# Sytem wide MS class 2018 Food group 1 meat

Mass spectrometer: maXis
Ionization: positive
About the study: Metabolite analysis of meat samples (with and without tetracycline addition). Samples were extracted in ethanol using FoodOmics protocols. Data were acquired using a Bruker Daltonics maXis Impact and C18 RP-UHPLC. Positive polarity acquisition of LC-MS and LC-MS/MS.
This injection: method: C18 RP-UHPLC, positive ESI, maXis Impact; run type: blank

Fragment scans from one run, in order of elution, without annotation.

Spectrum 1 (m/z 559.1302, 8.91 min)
Peak m/z, Relative intensity
357.068, 3
559.132, 100

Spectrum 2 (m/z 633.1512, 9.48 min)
Peak m/z, Relative intensity
633.149, 100

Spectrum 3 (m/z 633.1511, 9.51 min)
Peak m/z, Relative intensity
226.953, 2
633.149, 100

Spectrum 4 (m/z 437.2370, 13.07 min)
Peak m/z, Relative intensity
184.889, 12
195.972, 5
435.218, 9
437.237, 100
